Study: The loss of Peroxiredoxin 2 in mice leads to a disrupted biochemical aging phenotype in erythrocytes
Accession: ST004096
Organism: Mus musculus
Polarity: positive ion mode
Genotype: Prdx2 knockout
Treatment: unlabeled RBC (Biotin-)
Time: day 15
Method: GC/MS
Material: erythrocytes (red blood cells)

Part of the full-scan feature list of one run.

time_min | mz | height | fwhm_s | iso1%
10.78 | 281.1 | 1.5e5 | 2 | 28
10.78 | 341.2 | 7.1e4 | 2 | -
10.78 | 193.2 | 6.3e4 | 1 | -
10.79 | 129.3 | 6.5e4 | 2 | -
10.80 | 75.1 | 2.3e5 | 2 | -
10.80 | 117.1 | 9.6e4 | 2 | -
10.80 | 96.1 | 8.1e4 | 2 | -
10.80 | 55.1 | 8.0e4 | 2 | -
10.81 | 132.9 | 1.1e5 | 2 | -
10.81 | 209.2 | 7.9e4 | 1 | -
10.82 | 206.3 | 1.0e5 | 3 | -
10.82 | 193.1 | 7.8e4 | 1 | -
10.83 | 218.2 | 8.0e4 | 2 | -
10.84 | 146.4 | 1.3e5 | 2 | -
10.86 | 372.4 | 6.6e4 | 2 | -
10.87 | 96.1 | 6.6e4 | 3 | -
10.87 | 76.8 | 6.9e4 | 2 | -
10.88 | 209.2 | 8.4e4 | 3 | -
10.89 | 299.4 | 6.8e4 | 1 | -
10.90 | 146.2 | 8.2e4 | 2 | -
10.91 | 206.5 | 1.3e5 | 1 | -
10.91 | 72.3 | 9.3e4 | 1 | -
10.94 | 191.1 | 8.1e4 | 2 | -
10.95 | 148.1 | 8.7e4 | 2 | -
10.96 | 299.3 | 7.2e4 | 2 | -
10.97 | 149.0 | 1.1e5 | 2 | -
10.97 | 56.2 | 6.7e4 | 2 | -
10.97 | 133.0 | 7.3e4 | 4 | -
10.99 | 72.5 | 1.1e5 | 2 | -
11.00 | 209.2 | 8.0e4 | 3 | -
11.01 | 96.1 | 8.9e4 | 1 | -
11.01 | 149.0 | 6.8e4 | 2 | -
11.03 | 146.6 | 1.0e5 | 2 | -
11.03 | 191.1 | 8.2e4 | 1 | -
11.03 | 206.2 | 7.6e4 | 2 | -
11.05 | 86.1 | 9.6e4 | 1 | -
11.07 | 148.2 | 7.0e4 | 4 | -
11.07 | 192.9 | 7.6e4 | 1 | -
11.09 | 281.1 | 1.4e5 | 4 | -
11.10 | 221.2 | 9.2e4 | 1 | -
11.11 | 135.1 | 6.5e4 | 2 | -
11.12 | 77.2 | 8.5e4 | 1 | -
11.13 | 74.0 | 1.0e5 | 2 | -
11.13 | 72.2 | 7.2e4 | 4 | -
11.13 | 217.2 | 1.2e5 | 1 | 24
11.16 | 77.1 | 7.9e4 | 4 | -
11.16 | 191.2 | 7.9e4 | 5 | -
11.16 | 148.1 | 7.5e4 | 3 | -
11.17 | 204.9 | 6.8e4 | 2 | -
11.19 | 209.1 | 7.6e4 | 7 | 25
11.20 | 208.2 | 1.6e5 | 4 | -
11.20 | 146.2 | 7.4e4 | 1 | -
11.22 | 146.7 | 1.8e5 | 2 | -
11.24 | 96.1 | 8.4e4 | 2 | -
11.28 | 133.0 | 9.8e4 | 3 | -
11.28 | 299.0 | 7.6e4 | 2 | -
11.30 | 206.3 | 9.2e4 | 2 | -
11.31 | 72.6 | 1.2e5 | 1 | -
11.32 | 86.1 | 9.7e4 | 1 | -
11.33 | 149.2 | 7.3e4 | 2 | -
11.34 | 96.1 | 8.5e4 | 1 | -
11.34 | 281.2 | 1.0e5 | 2 | -
11.36 | 69.2 | 2.4e5 | 2 | -
11.36 | 146.1 | 1.5e5 | 1 | -
11.36 | 133.1 | 1.5e5 | 2 | -
11.36 | 201.2 | 1.0e5 | 1 | -
11.36 | 269.3 | 1.0e5 | 1 | 24
11.36 | 285.4 | 1.0e5 | 1 | 32
11.36 | 71.1 | 9.3e4 | 1 | -
11.36 | 143.2 | 8.3e4 | 1 | -
11.36 | 95.0 | 8.0e4 | 2 | -
11.36 | 98.0 | 7.5e4 | 1 | -
11.37 | 57.1 | 2.3e5 | 1 | -
11.37 | 116.0 | 2.2e5 | 1 | -
11.37 | 130.1 | 2.0e5 | 1 | -
11.37 | 312.3 | 1.5e5 | 1 | -
11.37 | 83.1 | 1.2e5 | 1 | -
11.37 | 97.1 | 1.2e5 | 1 | -
11.37 | 56.1 | 8.4e4 | 1 | -
11.37 | 81.2 | 8.1e4 | 1 | -
11.37 | 115.0 | 8.1e4 | 1 | -
11.37 | 61.1 | 7.9e4 | 1 | -
11.37 | 67.1 | 6.7e4 | 2 | -
11.37 | 328.3 | 6.5e4 | 1 | 35
11.37 | 206.7 | 1.9e5 | 3 | -
11.37 | 209.2 | 9.9e4 | 3 | -
11.38 | 299.1 | 9.4e4 | 2 | -
11.40 | 146.5 | 1.0e5 | 1 | -
11.41 | 191.1 | 8.6e4 | 2 | -
11.46 | 221.1 | 7.1e4 | 5 | -
11.46 | 299.1 | 8.2e4 | 1 | -
11.49 | 75.3 | 1.0e5 | 1 | -
11.50 | 96.1 | 6.5e4 | 3 | -
11.51 | 147.3 | 1.5e5 | 1 | -
11.54 | 280.7 | 7.6e4 | 1 | -
11.55 | 133.1 | 1.4e5 | 2 | -
11.55 | 221.2 | 1.2e5 | 2 | 22
11.55 | 103.1 | 9.6e4 | 1 | -
11.55 | 293.2 | 8.7e4 | 1 | -
11.55 | 367.1 | 8.2e4 | 2 | -
